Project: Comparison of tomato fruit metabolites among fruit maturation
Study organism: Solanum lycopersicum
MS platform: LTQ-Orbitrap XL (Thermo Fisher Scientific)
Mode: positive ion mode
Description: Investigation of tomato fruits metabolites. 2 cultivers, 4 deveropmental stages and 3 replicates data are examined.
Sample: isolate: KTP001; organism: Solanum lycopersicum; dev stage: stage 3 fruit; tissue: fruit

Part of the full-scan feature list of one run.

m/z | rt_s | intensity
578.353 | 1259 | 3.5e4
659.325 | 1261 | 6.1e4
235.185 | 1263 | 3.9e4
235.176 | 1263 | 3.8e4
577.931 | 1263 | 3.7e4
388.175 | 1265 | 7.7e4
592.384 | 1265 | 4.5e4
327.086 | 1267 | 5.4e4
550.228 | 1267 | 4.0e4
578.195 | 1272 | 4.4e4
302.196 | 1274 | 4.7e4
563.786 | 1274 | 3.8e4
578.317 | 1274 | 3.4e4
578.234 | 1274 | 3.3e4
653.325 | 1275 | 3.3e5
670.416 | 1275 | 1.4e5
199.316 | 1275 | 7.5e4
841.350 | 1277 | 2.4e5
327.083 | 1277 | 9.2e4
578.165 | 1277 | 6.9e4
810.415 | 1279 | 3.0e5
525.285 | 1279 | 8.5e4
814.483 | 1279 | 6.4e4
327.093 | 1279 | 5.8e4
578.398 | 1279 | 4.7e4
657.328 | 1279 | 4.3e4
190.050 | 1279 | 4.3e4
554.780 | 1280 | 2.9e5
241.071 | 1280 | 2.2e5
487.166 | 1280 | 2.2e5
436.856 | 1280 | 2.0e5
488.759 | 1280 | 1.5e5
662.766 | 1280 | 1.4e5
619.208 | 1280 | 1.3e5
442.180 | 1280 | 1.3e5
646.798 | 1280 | 1.2e5
407.733 | 1280 | 9.6e4
199.317 | 1280 | 8.9e4
569.786 | 1280 | 8.2e4
657.789 | 1280 | 6.5e4
431.530 | 1280 | 6.1e4
662.262 | 1280 | 6.0e4
190.067 | 1280 | 5.5e4
190.059 | 1280 | 5.4e4
190.068 | 1280 | 4.6e4
818.412 | 1280 | 4.4e4
133.050 | 1280 | 4.4e4
223.060 | 1280 | 4.4e4
472.246 | 1280 | 4.4e4
190.076 | 1280 | 4.3e4
190.073 | 1280 | 4.3e4
577.916 | 1280 | 4.2e4
190.042 | 1280 | 4.2e4
271.081 | 1280 | 4.0e4
190.091 | 1280 | 3.7e4
309.988 | 1280 | 3.5e4
578.210 | 1280 | 3.4e4
190.034 | 1280 | 3.4e4
203.615 | 1280 | 3.4e4
1050.548 | 1282 | 3.0e5
259.081 | 1282 | 2.6e5
115.039 | 1282 | 1.8e5
635.807 | 1282 | 1.3e5
473.754 | 1282 | 1.3e5
677.783 | 1282 | 1.2e5
1271.109 | 1282 | 1.1e5
976.511 | 1282 | 9.4e4
1108.553 | 1282 | 8.3e4
670.788 | 1282 | 7.7e4
872.420 | 1282 | 7.2e4
647.785 | 1282 | 6.9e4
190.064 | 1282 | 5.6e4
190.071 | 1282 | 5.5e4
289.092 | 1282 | 5.4e4
578.125 | 1282 | 5.3e4
414.336 | 1282 | 5.0e4
190.048 | 1282 | 4.6e4
190.075 | 1282 | 4.5e4
190.056 | 1282 | 4.5e4
814.497 | 1282 | 4.4e4
273.170 | 1282 | 4.2e4
578.022 | 1282 | 4.2e4
190.032 | 1282 | 4.1e4
190.082 | 1282 | 4.1e4
190.044 | 1282 | 4.0e4
680.034 | 1282 | 3.9e4
190.040 | 1282 | 3.8e4
190.036 | 1282 | 3.8e4
190.029 | 1282 | 3.8e4
190.078 | 1282 | 3.8e4
198.518 | 1282 | 3.6e4
127.039 | 1284 | 2.5e5
576.389 | 1284 | 2.2e5
474.233 | 1284 | 1.4e5
191.143 | 1284 | 1.3e5
574.374 | 1284 | 5.3e4
502.265 | 1284 | 5.2e4
577.986 | 1284 | 5.1e4
190.053 | 1284 | 5.0e4
577.965 | 1284 | 5.0e4
190.046 | 1284 | 4.7e4
190.039 | 1284 | 4.3e4
190.080 | 1284 | 3.8e4
190.084 | 1284 | 3.8e4
190.088 | 1284 | 3.5e4
235.176 | 1284 | 3.3e4
810.916 | 1285 | 1.9e5
209.154 | 1285 | 9.6e4
199.314 | 1285 | 8.1e4
421.186 | 1285 | 8.0e4
442.514 | 1285 | 6.6e4
273.076 | 1285 | 5.2e4
190.061 | 1285 | 5.0e4
811.418 | 1287 | 8.5e4
1118.723 | 1287 | 5.3e4
592.384 | 1287 | 4.2e4
578.348 | 1287 | 3.6e4
235.175 | 1290 | 3.9e4
1068.559 | 1292 | 1.3e5
548.307 | 1292 | 1.2e5
450.358 | 1292 | 6.0e4
525.778 | 1292 | 5.0e4
125.096 | 1292 | 4.0e4
612.411 | 1294 | 1.2e5
543.296 | 1294 | 8.8e4
444.751 | 1294 | 5.7e4
577.950 | 1294 | 3.4e4
424.196 | 1296 | 4.0e4
327.114 | 1301 | 5.1e4
889.240 | 1307 | 1.3e5
199.308 | 1307 | 4.9e4
578.256 | 1307 | 3.7e4
199.305 | 1307 | 3.2e4
578.269 | 1310 | 3.9e4
578.303 | 1310 | 3.6e4
459.222 | 1312 | 9.7e4
235.185 | 1314 | 5.8e4
215.128 | 1314 | 5.0e4
247.133 | 1318 | 1.0e5
265.143 | 1318 | 6.9e4
149.023 | 1318 | 4.4e4
310.201 | 1318 | 4.1e4
332.279 | 1319 | 5.9e4
327.112 | 1319 | 5.0e4
307.990 | 1321 | 3.2e4
578.313 | 1323 | 3.8e4
578.463 | 1323 | 3.3e4
235.177 | 1325 | 5.4e4
594.400 | 1328 | 3.0e5
432.347 | 1328 | 5.3e4
578.192 | 1328 | 3.3e4
1050.548 | 1330 | 1.3e5
534.291 | 1330 | 9.3e4
548.307 | 1330 | 4.7e4
578.289 | 1330 | 3.4e4
327.123 | 1332 | 7.3e4
327.127 | 1334 | 4.3e4
284.128 | 1335 | 4.7e4
686.266 | 1335 | 3.6e4
578.143 | 1335 | 3.5e4
198.519 | 1335 | 3.5e4
578.088 | 1335 | 3.2e4
542.288 | 1337 | 3.3e5
448.342 | 1337 | 2.2e5
325.113 | 1337 | 1.8e5
457.155 | 1337 | 1.7e5
199.318 | 1337 | 8.0e4
132.004 | 1337 | 6.7e4
1066.543 | 1337 | 6.6e4
163.060 | 1337 | 6.6e4
327.133 | 1337 | 4.6e4
190.059 | 1337 | 3.5e4
652.406 | 1339 | 4.6e4
781.329 | 1343 | 1.0e5
670.416 | 1343 | 6.5e4
578.453 | 1343 | 3.3e4
199.315 | 1344 | 7.4e4
650.390 | 1344 | 4.3e4
199.320 | 1353 | 5.5e4
158.003 | 1355 | 3.0e5
578.445 | 1357 | 4.1e4
235.186 | 1364 | 4.6e4
578.175 | 1364 | 3.5e4
327.121 | 1368 | 5.1e4
327.114 | 1371 | 5.3e4
578.010 | 1371 | 4.4e4
578.095 | 1371 | 3.8e4
578.154 | 1371 | 3.3e4
199.315 | 1373 | 6.0e4
235.184 | 1375 | 6.3e4
327.097 | 1375 | 3.9e4
578.046 | 1375 | 3.6e4
577.994 | 1375 | 3.3e4
951.480 | 1378 | 4.2e4
577.832 | 1378 | 3.5e4
190.068 | 1380 | 3.6e4
190.060 | 1380 | 3.5e4
473.754 | 1380 | 3.5e4
577.987 | 1380 | 3.4e4
563.294 | 1381 | 2.7e5
325.113 | 1381 | 2.3e5
490.353 | 1381 | 2.1e5
457.155 | 1381 | 1.4e5
577.309 | 1381 | 7.4e4
113.964 | 1381 | 5.4e4
578.108 | 1381 | 3.7e4
163.060 | 1383 | 9.1e4
259.081 | 1383 | 4.1e4
565.771 | 1383 | 4.0e4
359.126 | 1383 | 3.4e4
190.056 | 1383 | 3.3e4
199.319 | 1384 | 6.2e4
733.217 | 1384 | 3.6e4
367.112 | 1384 | 3.3e4
701.279 | 1386 | 3.5e4
577.945 | 1386 | 3.4e4
679.263 | 1387 | 3.5e4
577.882 | 1387 | 3.3e4
634.395 | 1390 | 3.7e4
578.069 | 1392 | 3.5e4
693.277 | 1394 | 7.5e4
466.265 | 1396 | 2.8e5
314.139 | 1396 | 1.9e5
320.207 | 1396 | 3.4e4
102.055 | 1397 | 2.8e5
235.176 | 1397 | 4.8e4
659.271 | 1397 | 4.1e4
178.036 | 1397 | 3.7e4
199.315 | 1399 | 5.8e4
526.293 | 1399 | 4.4e4
416.352 | 1399 | 3.8e4
1034.554 | 1399 | 3.6e4
578.405 | 1401 | 1.9e5
246.170 | 1401 | 4.5e4
578.167 | 1407 | 3.2e4
199.316 | 1410 | 7.4e4
923.282 | 1410 | 6.6e4
327.125 | 1410 | 6.2e4
578.187 | 1410 | 5.3e4
190.052 | 1410 | 3.4e4
578.212 | 1410 | 3.3e4
327.131 | 1412 | 5.9e4
578.302 | 1414 | 3.5e4
578.428 | 1414 | 3.4e4
145.050 | 1416 | 2.4e5
578.316 | 1416 | 3.7e4
578.465 | 1416 | 3.4e4
569.312 | 1416 | 3.2e4
555.296 | 1417 | 3.0e5
295.102 | 1417 | 2.9e5
474.358 | 1417 | 1.7e5
325.113 | 1417 | 1.3e5
457.155 | 1417 | 1.2e5
199.310 | 1417 | 3.4e4
1110.570 | 1417 | 3.2e4
127.039 | 1419 | 2.3e5
638.281 | 1423 | 8.3e4
235.185 | 1423 | 5.2e4
1046.553 | 1423 | 5.2e4
229.143 | 1423 | 4.6e4
235.176 | 1423 | 4.6e4
376.233 | 1423 | 4.2e4
578.154 | 1423 | 3.6e4
590.405 | 1425 | 5.1e4
288.180 | 1427 | 4.3e4
342.134 | 1427 | 3.3e4
199.316 | 1428 | 6.2e4
327.124 | 1428 | 5.7e4
334.222 | 1428 | 5.1e4
304.158 | 1428 | 4.3e4
388.175 | 1430 | 7.2e4
327.143 | 1430 | 5.5e4
578.353 | 1430 | 5.1e4
578.376 | 1432 | 4.0e4
344.149 | 1439 | 4.8e4
327.096 | 1441 | 4.6e4
125.986 | 1445 | 9.7e4
578.282 | 1446 | 4.1e4
199.097 | 1446 | 3.3e4
171.102 | 1450 | 6.8e4
327.105 | 1450 | 5.4e4
578.294 | 1450 | 4.6e4
289.071 | 1454 | 1.7e5
187.097 | 1454 | 3.7e4
578.116 | 1454 | 3.2e4
199.318 | 1455 | 6.7e4
810.415 | 1457 | 1.9e5
137.096 | 1459 | 5.4e4
578.168 | 1459 | 3.6e4
592.385 | 1461 | 3.5e4
331.205 | 1464 | 6.6e4
577.894 | 1464 | 3.6e4
352.233 | 1466 | 5.6e4
578.224 | 1466 | 3.9e4
659.271 | 1468 | 1.5e5
139.075 | 1468 | 4.6e4
327.107 | 1468 | 4.6e4
578.150 | 1470 | 3.7e4
327.098 | 1475 | 5.1e4
179.107 | 1475 | 3.6e4
436.342 | 1477 | 5.4e4
336.202 | 1484 | 3.4e4
578.090 | 1486 | 4.0e4
199.310 | 1486 | 3.4e4
578.304 | 1488 | 3.7e4
634.395 | 1490 | 8.2e4
271.154 | 1490 | 3.9e4
199.315 | 1492 | 6.7e4
578.265 | 1492 | 4.5e4
578.228 | 1492 | 3.8e4
1090.543 | 1492 | 3.8e4
588.265 | 1492 | 3.5e4
578.254 | 1492 | 3.5e4
235.176 | 1493 | 5.2e4
652.406 | 1495 | 9.5e4
295.102 | 1495 | 8.2e4
457.155 | 1495 | 4.9e4
563.294 | 1495 | 3.8e4
199.180 | 1497 | 9.2e4
327.106 | 1497 | 5.5e4
490.353 | 1497 | 5.1e4
235.175 | 1497 | 5.0e4
578.471 | 1497 | 4.4e4
346.222 | 1499 | 6.2e4
578.409 | 1499 | 4.0e4
578.502 | 1501 | 3.7e4
578.449 | 1502 | 3.9e4
420.259 | 1502 | 3.5e4
199.316 | 1504 | 6.1e4
578.387 | 1504 | 3.9e4
205.143 | 1506 | 7.0e4
578.292 | 1506 | 4.3e4
578.283 | 1506 | 3.6e4
388.175 | 1508 | 1.6e5
578.567 | 1508 | 3.6e4
525.286 | 1511 | 9.8e4
539.301 | 1511 | 4.7e4
578.372 | 1511 | 3.8e4
1032.538 | 1513 | 2.8e5
414.336 | 1513 | 5.3e4
327.111 | 1515 | 5.9e4
195.085 | 1515 | 4.0e4
578.244 | 1515 | 3.5e4
748.302 | 1517 | 6.5e4
578.355 | 1517 | 4.3e4
578.309 | 1517 | 3.9e4
578.435 | 1517 | 3.4e4
235.184 | 1519 | 6.3e4
199.309 | 1519 | 5.8e4
746.274 | 1521 | 3.3e4
391.284 | 1522 | 1.9e5
607.265 | 1522 | 7.8e4
625.276 | 1522 | 6.7e4
199.311 | 1522 | 6.6e4
1118.723 | 1522 | 5.1e4
641.271 | 1522 | 3.5e4
123.080 | 1524 | 1.4e5
818.413 | 1524 | 8.3e4
101.060 | 1524 | 5.1e4
113.060 | 1524 | 4.8e4
334.186 | 1524 | 4.2e4
578.298 | 1524 | 3.5e4
199.313 | 1526 | 1.1e5
371.316 | 1526 | 7.9e4
235.185 | 1526 | 5.9e4
327.117 | 1526 | 5.9e4
187.126 | 1526 | 5.8e4
578.329 | 1526 | 4.7e4
237.149 | 1526 | 4.6e4
578.463 | 1526 | 4.5e4
167.107 | 1526 | 4.1e4
380.228 | 1526 | 3.5e4
110.020 | 1526 | 3.5e4
311.185 | 1526 | 3.3e4
578.564 | 1528 | 4.4e4
279.159 | 1528 | 4.4e4
378.044 | 1528 | 3.4e4
555.296 | 1529 | 2.7e5
457.155 | 1529 | 1.6e5
327.125 | 1529 | 5.1e4
474.358 | 1531 | 1.9e5
325.113 | 1531 | 1.9e5
569.312 | 1531 | 5.9e4
578.379 | 1531 | 3.7e4
199.315 | 1533 | 5.7e4
139.112 | 1533 | 3.8e4
578.367 | 1533 | 3.6e4
1064.564 | 1535 | 6.3e4
487.166 | 1535 | 3.7e4
541.298 | 1536 | 5.1e4
327.146 | 1538 | 4.8e4
235.176 | 1538 | 4.3e4
199.308 | 1540 | 5.4e4
578.440 | 1540 | 3.7e4
212.164 | 1546 | 6.3e4
578.188 | 1546 | 3.7e4
230.175 | 1547 | 8.7e4
525.269 | 1549 | 7.5e4
327.127 | 1549 | 6.3e4
199.311 | 1549 | 6.2e4
